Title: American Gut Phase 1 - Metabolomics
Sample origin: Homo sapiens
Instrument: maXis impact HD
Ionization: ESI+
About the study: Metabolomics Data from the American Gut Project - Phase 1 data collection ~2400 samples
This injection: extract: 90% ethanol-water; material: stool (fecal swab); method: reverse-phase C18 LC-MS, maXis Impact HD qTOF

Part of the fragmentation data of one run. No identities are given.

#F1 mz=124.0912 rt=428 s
strong (>30%): 124.086
medium (5-30%): 123.094

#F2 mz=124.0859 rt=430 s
strong (>30%): 124.087
medium (5-30%): 123.093
weak (<5%): 124.024

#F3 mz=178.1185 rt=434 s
strong (>30%): 119.050 178.122
medium (5-30%): 91.054 132.959

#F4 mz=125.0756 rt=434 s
strong (>30%): 83.062 125.073
medium (5-30%): 84.048 97.074

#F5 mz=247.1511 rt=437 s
strong (>30%): 124.087
medium (5-30%): 125.089 148.087 149.082 165.115 206.140 232.914

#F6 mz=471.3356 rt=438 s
strong (>30%): 471.329
medium (5-30%): 87.044 168.039 208.016 306.892 363.164 379.994 411.159 468.129 469.275 469.315
weak (<5%): 142.948 189.158 225.899

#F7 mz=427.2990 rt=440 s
strong (>30%): 427.304
medium (5-30%): 81.072 104.107 127.113 176.085 319.155 371.139 424.899 425.123 425.212 425.325
weak (<5%): 345.233

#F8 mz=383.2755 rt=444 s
strong (>30%): 383.278
medium (5-30%): 77.005 81.068 128.104 143.016 171.136 321.215 352.855 381.282
weak (<5%): 359.279 381.335

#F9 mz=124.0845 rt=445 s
strong (>30%): 124.086
weak (<5%): 84.061 97.069 107.062 108.055

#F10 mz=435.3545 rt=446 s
strong (>30%): 98.984
medium (5-30%): 116.994 155.070 168.042 197.010 223.134 233.017 248.004 283.098 300.958 309.142 369.805 410.281
weak (<5%): 266.976

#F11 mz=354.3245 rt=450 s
strong (>30%): 331.301 354.322
medium (5-30%): 75.027 101.045 117.073 131.087 135.085 147.087 148.089 230.876 311.257 313.290 349.325 350.310

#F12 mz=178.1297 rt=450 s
strong (>30%): 91.054 119.048 123.090 153.963 159.087

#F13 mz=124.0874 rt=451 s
strong (>30%): 124.087
weak (<5%): 83.063

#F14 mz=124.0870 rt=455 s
strong (>30%): 124.087
weak (<5%): 97.077

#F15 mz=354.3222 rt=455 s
strong (>30%): 313.292 331.299 332.307 354.318
medium (5-30%): 77.007 93.036 113.024 122.062 131.089 147.082 154.111 294.275 308.899 349.320

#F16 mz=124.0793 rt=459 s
strong (>30%): 83.061 84.046

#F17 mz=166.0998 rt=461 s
strong (>30%): 124.086 166.097
medium (5-30%): 82.056 85.038 107.062 125.066 149.069

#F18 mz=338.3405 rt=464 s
strong (>30%): 338.338
medium (5-30%): 83.086 107.085 121.095 123.116 135.120 139.112 156.134 212.198 238.190 279.239 295.188 320.893 321.312

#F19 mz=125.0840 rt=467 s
strong (>30%): 125.086
medium (5-30%): 83.061 108.079

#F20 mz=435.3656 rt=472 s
strong (>30%): 98.984
medium (5-30%): 104.043 177.167 179.089 217.996 267.173 272.080 281.110 395.262 433.286 433.362
weak (<5%): 246.998 403.204 416.245

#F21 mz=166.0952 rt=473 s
strong (>30%): 124.086 166.096
medium (5-30%): 84.043 121.090 125.092 148.082 148.101 149.100

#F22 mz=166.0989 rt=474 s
strong (>30%): 124.084 166.096
medium (5-30%): 83.061 84.054 123.077 125.070 125.108
weak (<5%): 148.081

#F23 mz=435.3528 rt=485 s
strong (>30%): 98.985
medium (5-30%): 116.996 267.172 291.180 433.291
weak (<5%): 190.121 214.984 265.071 269.078 295.179 297.166 435.354

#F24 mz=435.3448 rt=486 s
strong (>30%): 98.984
medium (5-30%): 116.994 267.177
weak (<5%): 118.999 181.169 268.173 433.304

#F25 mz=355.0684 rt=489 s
strong (>30%): 331.302
medium (5-30%): 75.028 79.021 99.061 113.027 117.073 131.089 239.143 267.237 328.154 332.311 349.310 353.195 355.064

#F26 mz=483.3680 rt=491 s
strong (>30%): 483.365
medium (5-30%): 173.118 271.242 446.459 480.544 481.567
weak (<5%): 255.066 275.013 287.033 313.271 314.273 403.821 481.265

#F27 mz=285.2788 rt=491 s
strong (>30%): 85.104 86.059 95.087 225.143 268.301 285.283
medium (5-30%): 153.124 169.104 242.207 270.825 283.275

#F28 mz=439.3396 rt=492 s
strong (>30%): 439.338
medium (5-30%): 98.986 100.987 104.998 215.097 437.202
weak (<5%): 116.995 163.111 170.117 203.025 219.209 243.154 317.207 437.499

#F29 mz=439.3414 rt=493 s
strong (>30%): 439.338
medium (5-30%): 97.098 98.985 213.086 264.167 392.211 403.269 437.197 437.291 437.384
weak (<5%): 240.869 379.185 437.245 437.322

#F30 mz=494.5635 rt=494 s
strong (>30%): 494.567
medium (5-30%): 232.068 240.266 253.104 267.169 301.248 364.362 436.369 439.327
